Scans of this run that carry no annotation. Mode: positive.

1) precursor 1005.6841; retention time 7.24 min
524.3721 <9999>
184.0735 <6821>
525.3739 <3488>
482.3234 <2622>
341.3055 <1485>
185.0761 <796>
483.3315 <697>
526.2891 <693>
526.3826 <659>
522.3601 <623>

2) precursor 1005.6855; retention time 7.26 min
524.3691 <9999>
184.0734 <7323>
525.3723 <2700>
482.3234 <1792>
341.3029 <914>
483.3222 <499>
526.3774 <488>
464.3094 <477>
526.2870 <470>
527.2916 <393>

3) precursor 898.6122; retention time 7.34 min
546.3525 <9999>
547.3546 <3515>
487.2789 <1800>
104.1059 <1198>
488.2817 <772>
548.3577 <525>
184.0723 <353>

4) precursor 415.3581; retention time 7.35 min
151.0751 <9999>
191.1061 <2472>
152.0790 <1121>
205.1278 <976>
177.0862 <900>
129.0723 <755>
176.0851 <656>
192.1118 <633>
95.0843 <626>
123.0829 <595>

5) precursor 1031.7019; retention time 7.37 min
524.3704 <9999>
525.3772 <3420>
546.3506 <1802>
104.1060 <1150>
547.3538 <928>
526.3777 <871>
184.0712 <817>
506.3635 <521>

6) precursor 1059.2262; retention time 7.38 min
524.3680 <9999>
1047.7384 <2993>
546.3465 <2788>
1048.7352 <2375>
525.3757 <1999>
1049.7319 <1110>
524.3026 <759>
466.3228 <717>
548.3600 <570>
1050.7563 <555>

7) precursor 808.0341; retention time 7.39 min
184.0741 <9999>
546.3514 <4116>
104.1062 <1186>
547.3592 <464>
185.0751 <415>
543.8383 <321>
805.5842 <321>

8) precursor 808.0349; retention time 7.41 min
184.0736 <9999>
546.3477 <3921>
104.1067 <1788>
547.3547 <1628>
185.0791 <612>
487.2661 <471>
488.2866 <337>
805.6151 <301>

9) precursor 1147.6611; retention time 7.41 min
524.3677 <9999>
525.3750 <2983>
184.0739 <1428>
546.3423 <594>
547.3604 <594>
526.3878 <503>
507.3673 <436>
526.3663 <432>
526.3210 <425>
506.3543 <406>

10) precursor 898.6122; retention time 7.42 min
546.3509 <9999>
547.3530 <3010>
104.1075 <2186>
487.2765 <1467>
488.2837 <637>
548.3565 <392>

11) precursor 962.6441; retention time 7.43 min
524.3693 <9999>
525.3740 <2800>
184.0740 <1578>
104.1061 <1415>
506.3643 <629>
497.3429 <536>
524.3107 <461>
496.3440 <437>
526.3735 <378>
546.3513 <308>

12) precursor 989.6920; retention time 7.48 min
524.3713 <9999>
184.0732 <2600>
525.3777 <2088>
550.3892 <1816>
104.1085 <892>
546.3436 <868>
547.3506 <643>
526.3767 <583>
524.2857 <570>
487.2917 <438>

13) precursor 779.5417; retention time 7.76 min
401.2652 <9999>
184.0734 <2654>
402.2693 <2444>
403.2734 <330>

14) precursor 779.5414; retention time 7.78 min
401.2647 <9999>
184.0732 <3986>
402.2679 <2507>
403.2728 <496>

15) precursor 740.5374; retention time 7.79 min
184.0728 <9999>
263.2396 <2419>
411.1959 <1572>
740.5290 <1545>
601.5209 <1406>
337.2624 <1127>
389.2631 <1066>
374.2616 <1022>
736.5685 <1022>
185.0763 <934>

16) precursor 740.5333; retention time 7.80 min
184.0724 <9999>
263.2363 <2937>
740.5253 <1904>
411.2046 <1680>
738.5349 <1671>
599.4927 <1249>
186.0838 <1195>
337.2682 <1195>
736.5777 <1132>
135.1164 <1123>

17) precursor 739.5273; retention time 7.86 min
184.0728 <9999>
739.5322 <3916>
185.0755 <1455>
186.0785 <659>
383.2213 <427>
380.2695 <388>
263.2407 <359>
377.2660 <355>
379.2681 <352>
410.1954 <352>

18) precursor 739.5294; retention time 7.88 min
184.0725 <9999>
739.5231 <3667>
185.0775 <2319>
186.0760 <871>
735.5504 <364>
599.4802 <335>
385.1583 <313>
337.2823 <303>

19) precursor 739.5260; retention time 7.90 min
184.0730 <9999>
739.5284 <1237>
185.0738 <1092>
116.0719 <1026>
186.0795 <889>
263.1427 <770>
233.1617 <645>
459.3461 <542>
98.9851 <521>
403.2562 <509>

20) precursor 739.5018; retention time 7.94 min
184.0727 <9999>
263.1369 <4482>
459.3542 <2966>
185.0768 <2673>
86.0962 <2219>
116.0695 <1765>
120.0765 <1625>
233.1655 <1434>
346.2781 <1180>
264.1468 <1102>

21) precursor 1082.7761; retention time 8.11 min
754.5350 <9999>
756.5494 <4824>
755.5382 <4047>
757.5513 <1561>
695.4662 <908>
696.4684 <417>
697.4715 <395>

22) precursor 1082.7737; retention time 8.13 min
754.5350 <9999>
756.5503 <5024>
755.5389 <4570>
757.5549 <1750>
695.4635 <982>
696.4631 <551>
146.9816 <497>
752.5160 <399>
697.4760 <380>

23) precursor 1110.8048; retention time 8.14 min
782.5670 <9999>
783.5685 <4643>
780.5536 <4274>
781.5563 <1648>
784.5759 <1479>
723.4858 <1028>
778.5408 <779>
721.4668 <523>
184.0680 <469>
754.5339 <401>

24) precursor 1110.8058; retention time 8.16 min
782.5673 <9999>
783.5637 <6005>
780.5515 <3496>
754.5385 <3156>
781.5543 <2467>
755.5367 <1700>
723.4800 <1534>
756.5455 <1055>
784.6083 <994>
779.5388 <898>

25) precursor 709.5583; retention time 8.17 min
353.2660 <9999>
379.2818 <8681>
184.0737 <3073>
354.2692 <2337>
380.2839 <1949>
377.2655 <634>
355.2700 <382>

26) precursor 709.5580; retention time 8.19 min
353.2661 <9999>
379.2818 <7685>
184.0737 <2438>
354.2694 <2013>
380.2853 <1767>

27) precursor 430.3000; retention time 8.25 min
120.0814 <9999>
166.0867 <2020>
131.0513 <1455>
103.0541 <1177>
159.0823 <778>
122.0870 <732>
121.0854 <658>
147.1104 <584>
235.0839 <575>
149.1306 <547>

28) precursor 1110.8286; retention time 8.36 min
754.5363 <9999>
756.5450 <7280>
755.5366 <7211>
757.5594 <2496>
755.4833 <1157>
752.5293 <1123>
782.5573 <1098>
780.5511 <1056>
783.5618 <823>
697.4672 <699>

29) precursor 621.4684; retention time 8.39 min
540.0060 <9999>
621.4747 <6474>
337.2318 <5141>
558.0162 <4868>
477.9881 <4062>
415.9661 <3471>
475.9949 <3459>
455.9847 <2666>
393.9752 <2042>
413.9686 <1958>

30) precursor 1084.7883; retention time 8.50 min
754.5323 <9999>
756.5542 <5717>
755.5381 <4265>
782.5594 <3186>
780.5470 <2549>
757.5609 <2500>
695.4541 <1666>
781.5511 <876>
753.5308 <723>
780.4846 <705>

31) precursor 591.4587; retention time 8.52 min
591.4610 <9999>
293.2067 <3886>
321.2358 <2683>
322.2457 <1471>
294.2152 <1219>
533.2577 <1205>
309.0815 <554>
310.3042 <532>
131.0871 <488>
184.0672 <466>

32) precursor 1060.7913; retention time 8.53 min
754.5386 <9999>
756.5485 <7162>
755.5428 <4079>
757.5526 <1568>
728.5208 <1112>
695.4680 <1097>
591.4542 <1045>
101.0504 <619>
384.2033 <596>
695.3275 <596>

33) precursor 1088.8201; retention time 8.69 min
754.5356 <9999>
756.5500 <8368>
755.5400 <3571>
757.5532 <2783>
697.4722 <1313>
695.4711 <762>
758.5614 <600>
753.5024 <493>
782.5757 <482>
146.9836 <462>

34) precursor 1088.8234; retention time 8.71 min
754.5363 <9999>
756.5519 <9081>
755.5424 <4880>
757.5521 <3391>
695.4669 <838>
696.4727 <663>
697.4754 <550>
758.5657 <542>
753.5854 <450>
752.5167 <444>

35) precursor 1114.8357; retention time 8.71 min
782.5660 <9999>
780.5501 <6113>
783.5657 <4460>
781.5520 <2827>
784.5722 <912>
723.4942 <752>
779.5500 <565>
721.4775 <473>
782.4677 <428>
778.5219 <406>

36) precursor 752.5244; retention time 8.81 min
184.0729 <9999>
146.9816 <9960>
571.4686 <3469>
695.4585 <3283>
549.4869 <1838>
697.4741 <1368>
572.4713 <1213>
696.4681 <1005>
361.2702 <933>
573.4793 <829>

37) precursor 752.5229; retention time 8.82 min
184.0733 <9999>
146.9816 <8632>
571.4673 <4069>
695.4594 <3139>
549.4905 <2148>
572.4731 <1522>
696.4677 <999>
697.4768 <908>
573.4838 <820>
550.4891 <687>

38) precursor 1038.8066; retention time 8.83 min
756.5476 <9999>
754.5333 <5078>
757.5610 <4357>
755.5369 <3335>
697.4698 <994>
696.4811 <937>
758.5593 <792>
695.4559 <605>
366.1299 <533>
513.3461 <526>

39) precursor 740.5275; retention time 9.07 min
184.0733 <9999>
306.2788 <1504>
186.0750 <1062>
191.1250 <557>
313.2694 <551>
185.0773 <517>
601.5134 <459>
603.5214 <453>
102.0674 <448>
128.0647 <448>

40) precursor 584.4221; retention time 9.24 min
299.1388 <9999>
300.1416 <2005>
159.1191 <1110>
286.1317 <896>
185.1309 <561>
105.0711 <549>
109.1007 <546>
352.2368 <516>
211.1439 <507>
271.1497 <493>

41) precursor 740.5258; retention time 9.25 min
184.0742 <9999>
306.2797 <1717>
599.5029 <1420>
313.2762 <1396>
125.0990 <890>
186.0805 <745>
601.5070 <734>
600.5061 <727>
95.0795 <663>
603.5397 <588>

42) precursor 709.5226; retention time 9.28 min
184.0731 <9999>
185.0768 <1700>
706.5359 <1036>
707.5488 <591>

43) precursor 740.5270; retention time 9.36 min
184.0724 <9999>
601.5120 <1778>
185.0779 <1531>
313.2748 <1017>
599.5021 <834>
107.0834 <678>
603.5228 <600>
282.2770 <596>
187.0813 <495>
600.5085 <463>

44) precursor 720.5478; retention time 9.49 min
184.0730 <9999>
185.0736 <2362>
361.2757 <1832>
117.0918 <1224>
577.5204 <1016>
175.1262 <845>
718.5513 <802>
720.5469 <695>
505.3398 <623>
558.5032 <601>

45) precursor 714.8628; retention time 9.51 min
184.0733 <9999>
233.1790 <1172>
157.1229 <1076>
117.0890 <996>
575.4914 <988>
197.1026 <803>
291.2190 <739>
175.1354 <570>
273.2141 <554>
292.2283 <538>

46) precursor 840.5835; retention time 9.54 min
184.0727 <9999>
655.5543 <1294>
185.0789 <1262>
103.0763 <897>
145.1025 <771>
253.1743 <732>
115.0759 <631>
656.5753 <623>
361.2739 <608>
82.0779 <569>

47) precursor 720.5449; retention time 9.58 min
184.0729 <9999>
175.1348 <2298>
361.2670 <1957>
185.0807 <1422>
577.5222 <1149>
282.2220 <814>
186.1205 <650>
117.0925 <581>
177.1206 <568>
147.1032 <540>

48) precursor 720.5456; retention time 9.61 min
184.0730 <9999>
175.1349 <1804>
233.1754 <1777>
577.5256 <1752>
117.0900 <1637>
361.2703 <1611>
185.0787 <1033>
291.2194 <919>
157.1232 <902>
718.5789 <806>

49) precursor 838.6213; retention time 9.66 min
184.0745 <9999>
337.2757 <1366>
652.5390 <1304>
651.5266 <1123>
185.0768 <1092>
655.5475 <1023>
208.0016 <986>
836.6180 <798>
505.2288 <736>
656.5694 <555>

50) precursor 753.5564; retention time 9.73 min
184.0726 <9999>
363.2877 <1256>
146.9844 <1105>
361.2760 <912>
611.5362 <846>
362.2742 <762>
269.2251 <564>
390.2674 <545>
613.5490 <460>
203.1815 <421>

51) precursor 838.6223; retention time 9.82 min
184.0733 <9999>
653.5471 <1361>
655.5704 <1318>
284.0004 <1031>
117.0925 <853>
651.5292 <809>
207.9999 <774>
185.0675 <752>
385.2726 <702>
656.5712 <702>

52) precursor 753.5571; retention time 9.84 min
184.0737 <9999>
146.9803 <2135>
361.2779 <1517>
613.5451 <898>
697.4747 <807>
389.2982 <774>
362.2747 <762>
131.0848 <696>
390.2845 <664>
137.1305 <632>

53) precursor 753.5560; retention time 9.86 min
184.0736 <9999>
361.2713 <1267>
146.9808 <1023>
362.2908 <574>
363.2764 <559>
751.5370 <504>
571.4698 <499>
362.2411 <479>
387.2901 <479>
173.1279 <434>

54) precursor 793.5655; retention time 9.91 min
184.0729 <9999>
651.5320 <2102>
606.5578 <1858>
605.5500 <1732>
653.5469 <999>
175.1327 <992>
164.0062 <881>
655.5508 <844>
790.5562 <740>
282.2842 <710>

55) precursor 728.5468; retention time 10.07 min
184.0733 <9999>
587.5411 <1134>
363.2919 <1086>
117.0891 <1007>
337.2669 <991>
462.3120 <729>
585.5214 <721>
586.5376 <721>
184.0376 <713>
364.2650 <674>

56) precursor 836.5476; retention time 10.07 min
184.0726 <9999>
233.1767 <2190>
651.5316 <1878>
175.1297 <1493>
185.0751 <1050>
505.3344 <944>
207.9945 <918>
649.5074 <918>
337.2799 <911>
115.0748 <837>

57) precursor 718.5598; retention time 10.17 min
184.0734 <9999>
577.5125 <1874>
578.5212 <1803>
536.5049 <1225>
264.2686 <1092>
157.1234 <906>
282.2821 <888>
185.0661 <879>
521.5048 <817>
95.0879 <737>

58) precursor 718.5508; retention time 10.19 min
184.0738 <9999>
264.2665 <2519>
185.0732 <1267>
536.5009 <1267>
282.2751 <1033>
538.5270 <892>
577.5186 <814>
578.5259 <790>
265.2632 <751>
185.0503 <727>

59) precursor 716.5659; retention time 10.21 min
264.2658 <9999>
184.0733 <7114>
252.2645 <2108>
265.2678 <1784>
518.4829 <1312>
538.5169 <1268>
577.5094 <1268>
536.4828 <953>
282.2749 <910>
537.5182 <822>

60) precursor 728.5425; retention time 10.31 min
184.0720 <9999>
233.1765 <1908>
585.5185 <1282>
117.0935 <1150>
589.5472 <992>
364.2715 <851>
397.2819 <823>
726.5690 <804>
726.5120 <767>
339.2826 <748>

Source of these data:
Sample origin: Mus musculus
MS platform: maXis
Study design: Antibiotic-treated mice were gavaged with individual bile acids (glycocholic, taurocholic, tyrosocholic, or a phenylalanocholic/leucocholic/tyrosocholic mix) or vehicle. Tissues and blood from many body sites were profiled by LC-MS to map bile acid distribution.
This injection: health: healthy; material: colon; extract: methanol-water (7:3); treatment: vehicle gavage; method: C18 reverse phase, ESI positive, maXis Impact HD; background: antibiotic treated (ampicillin, vancomycin, neomycin, metronidazole)
Data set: Antibiotic Mice All Tissue
Keywords: Antibiotics, Bile Acids, Mice tissue
